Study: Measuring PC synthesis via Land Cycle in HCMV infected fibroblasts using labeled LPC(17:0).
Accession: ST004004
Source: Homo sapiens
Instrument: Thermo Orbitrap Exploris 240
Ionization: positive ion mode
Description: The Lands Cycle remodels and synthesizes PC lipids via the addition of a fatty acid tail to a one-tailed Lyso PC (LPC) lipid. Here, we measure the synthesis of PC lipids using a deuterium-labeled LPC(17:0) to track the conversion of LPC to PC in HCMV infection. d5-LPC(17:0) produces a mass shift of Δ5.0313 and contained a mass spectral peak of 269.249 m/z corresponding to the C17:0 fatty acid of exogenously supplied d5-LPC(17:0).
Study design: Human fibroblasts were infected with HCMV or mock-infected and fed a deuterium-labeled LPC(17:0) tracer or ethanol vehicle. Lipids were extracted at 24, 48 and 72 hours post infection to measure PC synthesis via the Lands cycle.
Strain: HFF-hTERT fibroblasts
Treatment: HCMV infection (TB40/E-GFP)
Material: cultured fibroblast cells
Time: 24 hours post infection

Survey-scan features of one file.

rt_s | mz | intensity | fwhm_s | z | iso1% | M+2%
320 | 374.327 | 8.0e4 | 7 | - | - | -
320 | 703.508 | 6.9e4 | 4 | 2 | 66 | -
321 | 664.455 | 5.3e5 | 8 | 1 | 39 | 8
321 | 718.463 | 9.4e4 | 6 | 1 | 56 | -
321 | 247.242 | 7.8e4 | 16 | - | - | -
321 | 400.322 | 7.1e4 | 7 | 1 | 32 | -
321 | 707.533 | 6.7e4 | 6 | 1 | 43 | -
321 | 391.342 | 5.2e5 | 6 | 1 | 23 | -
321 | 678.471 | 3.5e5 | 14 | 1 | 37 | -
321 | 408.368 | 1.4e5 | 7 | 1 | 27 | -
321 | 492.462 | 1.0e5 | 6 | 1 | 30 | -
321 | 714.471 | 8.2e4 | 9 | - | - | -
321 | 416.148 | 7.5e4 | 8 | - | - | -
321 | 681.495 | 7.4e4 | 5 | 2 | 95 | -
322 | 439.320 | 1.3e5 | 6 | 1 | 31 | -
323 | 466.329 | 1.6e5 | 9 | 1 | 24 | -
323 | 668.450 | 6.5e4 | 6 | 1 | 41 | -
323 | 297.279 | 1.4e5 | 7 | 1 | 22 | -
324 | 311.179 | 1.7e5 | 13 | - | - | -
324 | 383.313 | 9.3e4 | 6 | - | - | -
324 | 659.481 | 8.3e4 | 6 | 2 | 85 | -
324 | 488.312 | 6.9e4 | 7 | - | - | -
324 | 637.468 | 1.1e5 | 6 | 2 | 56 | -
325 | 628.195 | 7.7e4 | 6 | 1 | 51 | -
325 | 378.309 | 7.1e4 | 6 | - | - | -
325 | 616.397 | 6.4e4 | 5 | - | - | -
326 | 690.471 | 4.3e5 | 12 | 1 | 36 | -
326 | 367.282 | 2.1e5 | 6 | 1 | 22 | -
326 | 327.289 | 1.4e5 | 6 | 1 | 18 | -
326 | 615.455 | 1.2e5 | 4 | 2 | 67 | -
326 | 356.327 | 9.0e4 | 6 | - | - | -
326 | 836.600 | 7.8e4 | 6 | - | - | -
326 | 399.366 | 7.5e4 | 22 | - | - | -
326 | 269.247 | 6.2e4 | 8 | - | - | -
326 | 397.274 | 1.8e5 | 5 | 1 | 32 | -
326 | 452.352 | 1.0e5 | 4 | 1 | 32 | -
326 | 740.486 | 7.8e4 | 7 | 1 | 57 | -
326 | 744.479 | 7.4e4 | 8 | 1 | 43 | -
326 | 716.486 | 7.0e4 | 17 | - | - | -
326 | 483.368 | 6.5e4 | 5 | - | - | -
327 | 600.499 | 2.9e5 | 5 | 1 | 46 | 12
327 | 369.348 | 2.6e5 | 6 | 1 | 23 | -
327 | 508.376 | 1.0e5 | 9 | 1 | 35 | -
327 | 593.442 | 1.0e5 | 4 | 2 | 60 | -
327 | 417.358 | 8.7e4 | 6 | - | - | -
327 | 523.360 | 8.5e4 | 6 | - | - | -
327 | 325.211 | 8.1e4 | 6 | - | - | -
327 | 586.483 | 6.8e4 | 4 | 1 | 36 | -
328 | 419.236 | 3.0e5 | 6 | 1 | 38 | -
328 | 439.339 | 2.6e5 | 4 | 1 | 26 | 15
328 | 398.363 | 2.5e5 | 24 | - | - | -
328 | 328.321 | 2.2e5 | 6 | 1 | 24 | -
328 | 710.497 | 1.2e5 | 16 | - | - | -
328 | 510.392 | 1.2e5 | 8 | 1 | 34 | -
328 | 521.360 | 1.1e5 | 5 | - | - | -
328 | 345.300 | 8.3e4 | 6 | - | - | -
328 | 372.347 | 2.9e5 | 7 | 1 | 21 | -
328 | 571.429 | 1.1e5 | 5 | 2 | 61 | -
328 | 450.379 | 1.1e5 | 5 | - | - | -
329 | 415.342 | 2.4e5 | 6 | 1 | 25 | -
329 | 311.294 | 1.5e5 | 8 | 1 | 25 | -
329 | 298.310 | 9.5e4 | 6 | - | - | -
330 | 455.334 | 5.8e5 | 5 | 1 | 23 | 5
330 | 296.295 | 1.6e5 | 6 | 1 | 29 | -
330 | 351.289 | 9.9e4 | 6 | - | - | -
330 | 465.441 | 8.9e4 | 5 | - | - | -
330 | 549.416 | 7.8e4 | 5 | - | - | -
331 | 373.271 | 1.9e5 | 6 | 1 | 24 | -
331 | 487.447 | 1.8e5 | 5 | 1 | 27 | -
332 | 434.170 | 9.2e4 | 6 | 1 | 31 | -
333 | 337.272 | 1.2e5 | 5 | - | - | -
333 | 317.305 | 4.1e5 | 6 | 1 | 25 | -
333 | 417.336 | 1.2e5 | 8 | 1 | 39 | -
333 | 397.292 | 1.0e5 | 5 | - | - | -
333 | 622.574 | 8.6e4 | 3 | - | - | -
334 | 704.486 | 2.3e5 | 7 | 1 | 50 | -
334 | 736.513 | 1.2e5 | 8 | - | - | -
334 | 539.551 | 1.1e5 | 4 | 1 | 35 | -
334 | 483.347 | 8.3e4 | 26 | - | - | -
334 | 693.614 | 7.9e4 | 13 | - | - | -
334 | 344.353 | 7.2e4 | 5 | - | - | -
334 | 748.512 | 6.9e4 | 9 | - | - | -
335 | 385.415 | 3.0e5 | 4 | 1 | 29 | -
335 | 589.564 | 2.8e5 | 3 | 1 | 40 | -
335 | 674.483 | 1.5e5 | 4 | - | - | -
335 | 746.494 | 1.5e5 | 8 | - | - | -
335 | 342.337 | 1.3e5 | 6 | - | - | -
335 | 363.252 | 1.3e5 | 8 | - | - | -
335 | 665.458 | 1.2e5 | 8 | - | - | -
335 | 737.516 | 9.2e4 | 5 | - | - | -
335 | 706.501 | 8.2e4 | 23 | - | - | -
335 | 327.174 | 8.2e4 | 6 | - | - | -
335 | 530.421 | 8.1e4 | 13 | - | - | -
335 | 734.497 | 7.4e4 | 9 | - | - | -
335 | 441.298 | 7.4e4 | 21 | - | - | -
335 | 315.232 | 7.0e4 | 7 | - | - | -
335 | 368.247 | 6.8e4 | 4 | - | - | -
336 | 724.513 | 7.2e5 | 6 | 1 | 38 | -
336 | 709.594 | 1.1e5 | 4 | - | - | -
336 | 586.452 | 7.6e4 | 5 | - | - | -
